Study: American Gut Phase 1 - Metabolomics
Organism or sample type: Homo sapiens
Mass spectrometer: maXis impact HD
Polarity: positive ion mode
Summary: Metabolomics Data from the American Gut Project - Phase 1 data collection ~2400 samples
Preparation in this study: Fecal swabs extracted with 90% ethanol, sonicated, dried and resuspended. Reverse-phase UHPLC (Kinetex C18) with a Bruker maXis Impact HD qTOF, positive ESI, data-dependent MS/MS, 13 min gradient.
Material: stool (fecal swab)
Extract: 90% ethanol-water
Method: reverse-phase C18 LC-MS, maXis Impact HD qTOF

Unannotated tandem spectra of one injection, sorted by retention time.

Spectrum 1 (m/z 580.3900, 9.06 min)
580.3934|100.0, 227.2022|28.5, 117.0905|26.7, 255.2315|14.0, 186.1207|13.7, 81.0314|10.7, 229.2038|10.7, 284.2802|7.4, 89.0594|7.2, 296.2523|6.4, 324.2922|6.2, 578.3692|6.1, 578.4122|5.9, 82.0385|5.8, 199.1747|5.8, 369.2561|5.8, 577.3749|5.8, 117.0638|5.5, 351.2296|5.5, 170.1200|5.3, 546.0819|5.3, 478.2767|5.1, 335.2343|4.9, 187.1231|4.8, 313.2928|4.8, 312.3131|4.6, 393.2649|4.6, 441.3337|4.6

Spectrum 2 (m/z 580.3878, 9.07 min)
580.3918|100.0, 117.0910|13.7, 255.2309|11.5, 175.1364|10.4, 227.2027|9.3, 574.3924|9.3, 282.2771|9.1, 214.1486|8.4, 283.2704|6.0, 491.5021|5.3, 183.2035|5.2, 299.3124|4.9, 323.3091|4.9, 81.0308|4.7, 131.0515|4.5, 157.1242|4.5, 381.2491|4.5, 515.9715|4.5, 559.4884|4.5, 159.0063|4.3, 527.1370|4.0, 310.3368|3.9, 477.3072|3.9, 204.1518|3.7, 186.0855|3.6, 233.1714|3.6, 309.3376|3.6, 448.9591|3.6

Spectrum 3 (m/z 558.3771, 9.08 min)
558.3776|100.0, 124.0871|56.0, 255.2336|44.7, 227.2000|28.6, 87.0425|16.6, 556.3724|14.1, 556.4329|13.6, 232.1370|11.0, 391.2047|10.3, 183.0614|9.6, 475.3924|8.9, 220.8916|8.0, 186.0994|6.8, 500.3404|6.8, 127.1513|6.6, 190.8979|6.6, 85.1015|6.3, 285.2608|6.3, 117.0907|5.9, 189.1326|5.6, 197.1187|5.6, 326.9355|5.6, 469.2418|5.6, 520.5320|5.6, 171.2237|5.4, 283.2663|5.4, 353.0543|5.4, 145.0831|5.2

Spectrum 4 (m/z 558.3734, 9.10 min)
558.3749|100.0, 124.0868|15.3, 556.4191|15.3, 227.2017|12.4, 556.3645|11.4, 185.1308|8.6, 255.2251|8.6, 555.4263|8.6, 471.2597|8.1, 266.2960|6.9, 328.2531|6.9, 204.1535|6.5, 279.1788|6.3, 191.1073|6.1, 455.3226|5.7, 104.9354|5.5, 125.0679|5.5, 411.3108|5.5, 117.0945|5.3, 275.1859|5.3, 323.3061|5.3, 539.3500|5.3, 497.4686|5.1, 282.2819|4.9, 284.9977|4.9, 233.1754|4.7, 542.4246|4.7, 555.3593|4.7

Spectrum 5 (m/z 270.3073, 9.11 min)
226.2561|100.0, 213.1272|79.4

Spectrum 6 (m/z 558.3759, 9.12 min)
558.3738|100.0, 124.0853|57.1, 137.1066|24.9, 87.0451|22.6, 227.1967|16.9, 185.1218|16.6, 203.1288|15.9, 417.3899|14.3, 319.1411|13.3, 312.3013|13.0, 556.3658|13.0, 255.2419|12.6, 111.0817|11.0, 84.0452|10.6, 541.4790|10.3, 146.1170|10.0, 255.1375|9.6, 349.3527|9.3, 203.0716|9.0, 216.9110|8.0, 135.1153|7.6, 538.5470|7.6, 539.5094|7.6, 556.4692|7.6, 199.1697|7.3, 535.3207|7.3, 98.9825|7.0, 194.9509|7.0

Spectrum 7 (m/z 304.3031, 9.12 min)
304.2992|100.0, 80.0495|10.7, 245.1312|3.3, 169.0655|2.8, 287.1978|2.7, 302.3055|2.2

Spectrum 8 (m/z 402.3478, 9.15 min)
402.3499|100.0, 177.0895|24.6, 136.0520|19.8, 137.0606|14.2, 138.0681|13.5, 163.0738|8.3, 160.0772|7.3, 150.0650|6.2, 151.1667|6.0, 175.1077|5.8, 192.2401|5.8, 124.0492|5.4, 400.3804|4.4, 155.1825|4.2, 227.2005|4.2, 297.1858|4.2, 157.0819|4.0, 199.0968|4.0, 372.2249|3.5

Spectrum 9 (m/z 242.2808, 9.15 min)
242.2837|100.0, 85.1007|13.2, 165.1292|3.1, 83.0825|2.4, 198.2186|2.4

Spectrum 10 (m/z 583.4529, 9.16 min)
581.4419|100.0, 583.4535|95.3, 117.0892|23.2, 175.1317|10.2, 283.2708|8.4, 204.1543|7.8, 566.5271|5.9, 233.1772|5.8, 581.2605|5.3, 563.5374|4.1, 437.2806|4.0

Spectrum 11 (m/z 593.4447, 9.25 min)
117.0902|100.0, 310.3110|64.3, 233.1761|46.7, 175.1323|37.9, 244.1640|34.9, 186.1206|26.4, 311.3053|26.1, 87.0403|23.9, 215.1445|20.6, 81.0297|16.2, 349.2614|15.4, 158.1517|14.6, 591.3823|14.6, 203.1309|13.7, 204.1535|13.5, 291.2106|12.9, 312.2954|12.6, 563.3917|12.6, 590.5177|12.1, 327.3411|11.5, 546.3677|10.7, 108.0841|10.4, 320.7458|10.4, 185.9326|10.2, 166.1242|9.9, 298.3037|9.9, 101.0988|9.6, 285.1945|9.6

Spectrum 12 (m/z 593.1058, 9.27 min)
117.0904|100.0, 310.3113|49.5, 291.2153|47.1, 175.1299|40.8, 115.0766|36.3, 186.1216|35.6, 233.1749|35.0, 87.0422|32.0, 157.1030|30.5, 215.1432|24.5, 273.1879|23.6, 244.1675|21.1, 234.1787|20.8, 309.3244|20.2, 99.0820|13.6, 591.4471|13.3, 155.0587|12.7, 201.8103|12.7, 311.2892|12.4, 447.2969|12.4, 559.4446|12.1, 589.3866|11.8, 591.3781|11.2, 116.0521|10.9, 302.2041|10.9, 589.5541|10.9, 311.3204|10.3, 302.8867|10.0

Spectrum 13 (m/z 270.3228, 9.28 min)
85.1030|100.0, 145.0621|86.3, 181.1217|52.3, 254.2513|43.2

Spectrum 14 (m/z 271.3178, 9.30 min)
135.1169|100.0, 151.1521|97.2, 85.1037|80.0, 148.0875|57.1

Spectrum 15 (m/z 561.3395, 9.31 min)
559.3879|100.0, 282.2813|90.4, 310.3094|70.4, 124.0872|41.7, 281.2992|15.0, 309.3296|15.0, 558.4569|12.7, 125.0672|11.5, 135.1178|11.5, 101.0928|11.1, 327.3274|11.1, 307.2425|10.8, 297.0925|10.5, 87.0442|9.6, 183.0635|9.6, 399.7554|9.2, 175.1289|8.3, 310.0434|8.3, 541.4688|8.3, 300.0234|8.0, 516.3210|8.0, 233.1740|7.6, 283.2810|7.6, 558.2872|7.6, 261.2246|7.3, 299.3072|7.3, 109.0624|7.0, 292.2209|7.0

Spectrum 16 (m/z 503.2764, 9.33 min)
457.2776|100.0, 501.3477|87.5, 283.2632|45.8, 212.1188|38.9, 96.0880|36.1, 295.0810|36.1, 207.1059|33.3, 299.1405|33.3, 223.1102|31.9, 500.3047|30.6, 120.0794|26.4, 444.0143|26.4, 324.3025|25.0, 399.2349|25.0, 179.1093|23.6, 353.2348|23.6, 227.1958|22.2

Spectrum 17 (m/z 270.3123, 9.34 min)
270.3141|100.0, 252.2046|7.6, 99.0445|7.3, 251.2039|4.5

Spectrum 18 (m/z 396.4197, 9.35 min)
396.4225|100.0, 201.1897|6.5, 188.8965|5.7, 296.2954|5.3, 394.3451|5.3, 256.2610|4.0, 379.3127|4.0, 351.2061|3.8

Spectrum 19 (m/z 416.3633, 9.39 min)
416.3616|100.0, 151.0741|80.3, 177.0897|22.8, 152.0829|19.2, 191.1091|19.2, 111.1295|10.7, 109.0641|8.2, 191.1467|8.2, 99.1184|7.9, 205.1276|6.9, 119.0875|6.6, 150.0726|6.6, 165.0888|6.6, 165.1087|6.6, 164.0813|6.4, 138.0681|6.1, 149.0900|6.1, 414.3712|6.1, 97.1040|5.9, 198.0466|5.6, 216.1264|5.6, 96.0915|5.4, 135.0797|5.4, 161.0630|5.4, 233.2181|5.4, 355.8542|5.4, 122.0697|5.1, 177.0628|4.9

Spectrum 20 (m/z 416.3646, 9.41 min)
416.3661|100.0, 151.0756|64.6, 191.1063|13.6, 152.0804|8.1, 177.0919|7.5, 150.0681|7.3, 205.1236|7.1

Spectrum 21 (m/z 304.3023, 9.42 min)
304.2996|100.0, 134.1057|4.5, 284.2945|3.9

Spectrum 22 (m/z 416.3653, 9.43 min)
416.3654|100.0, 151.0756|69.4, 191.1068|15.6, 150.0678|11.7, 152.0809|9.1, 177.0914|7.9, 205.1236|5.3, 192.1095|3.5

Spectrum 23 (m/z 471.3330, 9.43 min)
471.3318|100.0, 239.1647|15.4, 98.9847|13.5, 175.0808|9.4, 280.1866|9.1, 324.1436|8.5, 468.3832|8.2, 411.3250|7.9, 468.4239|7.6, 104.9980|6.6, 469.3306|6.0, 149.1292|5.7, 468.5304|5.7, 425.2943|5.3

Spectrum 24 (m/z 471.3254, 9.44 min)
471.3323|100.0, 468.4277|14.1, 468.3500|9.9, 469.4467|8.0, 363.1678|6.9, 161.0955|6.6, 469.3058|6.6, 90.0559|5.8, 81.0725|5.5, 145.0982|5.5, 468.5325|4.4

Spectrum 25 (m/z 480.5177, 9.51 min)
480.5175|100.0, 98.9837|52.6, 141.0727|7.9, 238.2557|6.7, 99.1128|6.4, 145.0832|6.4, 270.1887|6.2, 283.1798|5.2, 256.2631|4.8, 269.1710|4.8, 216.1334|4.6, 284.1806|4.6, 355.3802|4.6, 477.4409|4.6, 244.8127|4.4, 313.1424|4.4, 436.3683|4.4, 87.0444|4.2, 243.9872|4.2, 437.3627|4.2, 235.0678|3.9, 203.1303|3.7, 282.2802|3.7, 436.3130|3.7, 463.8805|3.7, 478.3096|3.7, 283.2592|3.3

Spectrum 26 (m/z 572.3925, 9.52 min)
572.3968|100.0, 552.5441|15.9, 569.4807|15.9, 371.2195|15.3, 530.5367|12.5, 377.1641|10.9, 570.4778|10.6, 262.2169|10.3, 569.3855|10.3, 569.3144|10.0, 465.4761|9.3, 570.5413|9.3, 107.0840|9.0, 133.0959|9.0, 430.3694|9.0, 570.3313|9.0, 438.2928|8.7, 284.2656|8.1, 527.3090|8.1, 569.5258|8.1, 569.8460|8.1, 120.0931|7.8, 354.2283|7.8, 527.3536|7.8, 570.6039|7.8, 470.3289|7.5, 528.3297|6.9, 569.5645|6.9

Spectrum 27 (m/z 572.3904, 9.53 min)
572.3902|100.0, 284.2944|21.2, 570.5410|20.2, 552.5425|17.8, 569.3874|14.4, 283.2550|14.0, 570.4174|12.0, 87.0482|10.1, 570.3181|9.9, 553.4792|8.8, 403.1881|7.7, 155.1022|7.3, 511.4652|7.3, 570.4665|7.3, 98.9826|7.1, 315.7126|7.1, 319.2023|7.1, 569.5081|6.9, 568.2537|6.7, 139.0793|6.4, 303.3245|6.4, 127.0750|6.2, 525.2676|6.0, 551.3999|6.0, 117.0897|5.8, 298.2482|5.8, 277.0398|5.4, 285.0434|5.4

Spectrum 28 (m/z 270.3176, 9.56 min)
270.3147|100.0, 122.0954|4.0, 85.1038|3.7, 233.1868|3.3, 170.0904|3.2, 111.1187|3.1, 268.2542|2.4

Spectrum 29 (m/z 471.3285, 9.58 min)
471.3299|100.0, 98.9852|13.5, 469.3036|7.9, 134.1071|7.0, 114.0893|5.8, 433.4377|5.5, 468.5340|5.5, 207.1161|5.3, 301.1165|5.0, 451.2149|4.6, 98.0277|4.1, 193.1908|4.1, 240.2672|4.1, 468.4270|4.1, 469.3376|4.1, 429.2882|3.8, 469.0849|3.8

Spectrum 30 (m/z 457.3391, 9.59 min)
457.3433|100.0, 455.1798|6.3, 455.3872|5.9, 397.3779|5.5, 455.5208|5.3, 261.2217|4.4, 289.1541|4.2, 415.2559|4.2, 221.0944|4.0, 455.3335|3.8, 199.1689|3.6

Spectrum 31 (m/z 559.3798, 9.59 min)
559.3841|100.0, 124.0871|40.0, 556.4163|14.1, 557.5357|12.0, 557.3761|11.7, 87.0452|10.3, 516.3172|9.2, 117.0882|7.3, 544.5114|7.0, 557.4177|7.0, 124.0231|6.8, 515.3188|6.8, 123.0913|6.2, 353.2377|5.3, 555.4341|5.3, 252.1931|5.1, 371.2499|5.1, 542.1552|5.1, 557.3340|5.1, 137.0896|4.9, 556.2889|4.7, 134.0877|4.5, 262.2168|4.5, 301.0541|4.5, 556.3708|4.5, 191.1762|4.3, 357.0595|4.3, 125.0687|3.8

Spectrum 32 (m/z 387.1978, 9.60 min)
387.1997|100.0, 385.2899|25.7, 385.2591|18.5, 385.2322|10.5, 371.2248|9.5, 292.1978|6.9, 353.2938|5.9, 112.0814|5.7, 313.1724|5.5, 245.1463|5.3, 225.0481|4.4, 341.1891|4.4, 369.3559|3.6

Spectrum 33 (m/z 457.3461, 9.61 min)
457.3459|100.0, 455.3514|8.7, 455.4307|5.7, 193.1017|5.5, 95.0826|5.1, 353.2308|4.4, 312.3258|4.2, 453.6826|3.9, 205.1511|3.7, 244.0760|3.4, 455.3090|3.4, 455.5203|3.2, 121.0173|3.0, 402.1316|3.0

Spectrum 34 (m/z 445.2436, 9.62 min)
445.2393|100.0, 443.3315|16.3, 443.3011|10.8, 443.2686|9.8, 353.2408|7.8, 341.2036|6.1, 342.1853|6.1, 203.1108|5.7, 205.1038|5.5, 279.1370|5.3, 139.0769|5.1, 399.2228|4.7, 366.1136|4.5, 399.3652|4.5, 400.2343|4.3, 163.0748|4.1, 195.1037|3.7, 353.1791|3.7, 400.1996|3.5, 442.9430|3.5, 442.4243|3.3, 341.1530|3.1

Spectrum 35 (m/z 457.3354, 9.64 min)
457.3413|100.0, 189.0426|10.5, 299.2598|9.9, 277.3153|9.6, 236.0239|8.1, 391.2897|7.5, 97.1000|7.2, 397.2282|7.2, 333.7354|6.6, 119.1268|6.3, 436.4153|6.0, 171.0108|5.7, 223.0974|4.8, 289.1506|4.8

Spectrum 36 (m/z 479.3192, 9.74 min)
98.9836|100.0, 267.1720|19.2, 268.1753|9.8, 116.9951|8.5, 435.3557|7.5, 156.8114|5.8, 181.1005|5.6, 85.0307|5.4, 436.3695|5.0, 137.1303|4.5, 256.3035|4.3, 398.0690|4.2, 476.3067|4.2, 99.0423|4.0, 181.0566|4.0, 409.2984|4.0

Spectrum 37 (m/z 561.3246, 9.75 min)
561.3281|100.0, 559.3804|88.7, 515.3210|22.7, 124.0857|17.7, 282.2776|16.6, 559.5260|12.4, 310.3077|9.6, 517.3271|6.5, 487.4146|5.5, 237.1272|5.3, 117.0850|4.8, 559.4616|4.8, 353.2249|4.6, 473.2753|4.6, 300.2993|4.5, 339.3123|4.1, 183.0606|4.0, 401.2196|4.0

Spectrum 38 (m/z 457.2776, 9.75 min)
457.2770|100.0, 228.2079|24.8, 290.1494|22.5, 309.2680|18.6, 289.1477|15.5, 397.2365|12.4

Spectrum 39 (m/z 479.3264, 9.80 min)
479.3290|100.0, 98.9840|81.4, 116.9933|18.6, 435.3681|9.4, 311.1369|8.5, 312.1378|8.1, 436.3874|6.8, 121.0979|6.1, 268.1775|5.7, 240.2656|5.2, 329.1545|4.8, 267.1687|4.6, 273.2748|4.4, 477.2759|3.9, 86.1047|3.7, 476.9613|3.7, 477.3182|3.7, 118.0850|3.5

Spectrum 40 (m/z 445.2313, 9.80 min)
443.3340|100.0, 443.2931|44.0, 341.1852|36.0, 300.2575|21.0, 441.7682|17.0, 360.0252|16.5, 385.1329|16.0, 399.2237|16.0, 290.7850|15.0, 366.3901|15.0, 139.0755|12.5, 399.7748|12.5, 141.0308|11.5, 251.1571|11.5, 373.2122|10.0, 347.1703|9.0, 284.1392|8.5, 283.0242|8.0, 398.9431|8.0, 428.3528|8.0

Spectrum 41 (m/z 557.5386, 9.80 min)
124.0873|100.0, 538.5134|99.1, 554.8718|57.5, 539.5349|51.3, 284.2862|50.4, 87.0441|48.7, 509.4026|38.1, 266.2846|34.5, 555.4896|32.7, 119.0787|31.9, 81.0334|30.1, 253.2718|29.2, 285.2662|26.5, 515.3181|26.5, 538.4007|23.9, 554.3760|23.9, 145.0878|23.0, 470.3078|23.0, 471.3419|21.2, 177.1188|20.3, 203.1293|20.3, 458.2840|18.6, 285.2999|17.7, 554.5255|17.7, 514.9642|16.8, 532.8547|16.8, 272.2662|15.9, 527.9856|15.9

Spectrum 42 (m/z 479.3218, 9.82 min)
98.9844|100.0, 479.3255|60.0, 435.3592|12.8, 124.9396|11.3, 267.1724|9.2, 382.3028|5.3, 360.2135|5.0, 81.0643|4.7, 116.9925|4.6, 244.8304|4.6, 283.1949|4.6, 268.1788|4.3, 308.1904|4.2

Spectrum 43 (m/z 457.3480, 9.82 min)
457.3446|100.0, 411.2749|16.1, 455.3415|10.5, 85.0995|7.3, 171.0157|6.1, 455.3125|5.9, 161.0555|5.7, 346.0074|5.7, 120.9678|5.5, 289.1501|5.2, 454.3549|5.2, 196.0699|5.0, 455.4265|4.8, 270.2402|4.5, 347.1798|4.5, 201.1439|4.3, 137.0773|3.9

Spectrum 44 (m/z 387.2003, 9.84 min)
387.2039|100.0, 385.2925|17.1, 385.2538|15.6, 372.2391|11.4, 341.1835|10.2, 344.0527|7.8, 371.1654|7.8, 343.2078|6.3

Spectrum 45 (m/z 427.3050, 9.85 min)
427.3015|100.0, 199.0935|13.6, 425.3557|13.6, 425.2832|11.9, 199.0121|8.9, 425.2291|8.9, 346.2400|7.8, 402.9457|7.2, 346.2838|6.5, 380.0749|6.5, 135.0833|5.5, 275.1852|5.5, 331.2559|5.5

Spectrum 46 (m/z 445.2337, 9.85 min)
443.2997|100.0, 399.2364|39.6, 442.3052|38.6, 442.4294|38.6, 342.1977|36.6, 227.0008|33.7, 427.3634|32.7, 388.1842|27.7, 342.1547|26.7, 443.3687|26.7, 83.0850|25.7, 139.0738|23.8, 115.1147|22.8, 123.1151|20.8, 429.3747|20.8, 228.8853|19.8, 322.1699|19.8, 99.0451|18.8, 443.2266|18.8, 359.0303|15.8

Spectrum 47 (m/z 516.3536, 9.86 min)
516.3594|100.0, 98.9843|56.4, 255.1516|23.8, 479.3270|21.3, 176.9554|20.3, 267.1809|17.8, 435.3763|17.3, 513.4922|16.8, 117.0902|15.8, 281.3058|15.8, 232.1234|15.3, 513.4079|15.3, 84.0462|14.4, 448.2114|13.9, 107.9675|12.9, 284.2729|12.9, 271.1502|11.4, 359.1485|11.4, 218.0621|10.9, 495.8260|10.9, 259.0822|10.4, 256.1987|9.9, 477.8370|9.9, 441.8394|9.4, 458.9900|9.4, 239.1115|8.4, 401.2656|8.4, 290.8204|7.9

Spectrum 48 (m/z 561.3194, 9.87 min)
561.3242|100.0, 559.3798|92.8, 124.0866|19.1, 310.3080|15.7, 559.2872|10.4, 559.5172|10.2, 558.5061|9.6, 282.2786|8.1, 313.2829|7.7, 190.1496|7.6, 237.8499|6.2, 221.2241|5.9, 495.4228|5.9, 459.2859|5.7, 205.1258|4.7, 503.3330|4.7, 558.4454|4.7, 193.8532|4.3, 244.2097|4.3, 327.3354|4.3, 469.3027|4.3, 479.3303|4.3, 87.0437|4.2, 533.3259|4.2, 330.8427|4.0, 516.3344|3.8

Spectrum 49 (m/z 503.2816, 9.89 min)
503.2829|100.0, 457.2746|16.8, 85.0992|10.0, 438.0495|8.4, 168.0788|8.2, 241.1013|7.7, 501.3324|7.5, 273.0966|6.8, 347.2076|5.9, 249.1420|5.7, 371.1923|5.7, 458.3144|5.4, 191.0919|5.2, 195.1490|5.0, 437.2017|5.0, 343.1161|4.5, 412.3239|4.3, 438.1845|4.3, 455.2150|4.3, 310.2875|4.1, 369.2258|4.1, 339.1737|3.9, 399.2318|3.9, 456.3035|3.9

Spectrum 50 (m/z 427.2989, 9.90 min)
231.1469|100.0, 165.0877|84.9, 425.2812|84.9, 265.2522|81.8, 408.3651|78.8, 90.9783|75.8, 199.0830|72.7, 173.1357|66.7, 232.9975|63.6, 425.4133|60.6, 247.2487|54.5, 424.4380|54.5, 239.1421|51.5

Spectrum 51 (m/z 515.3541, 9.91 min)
515.3535|100.0, 470.3328|11.9, 279.2300|10.9, 513.3322|9.9, 512.3678|7.7, 513.5013|6.5, 496.4013|6.3, 371.2488|5.6, 147.0976|5.1, 513.3972|5.1, 281.2917|4.6, 512.5284|4.6, 98.9828|4.1
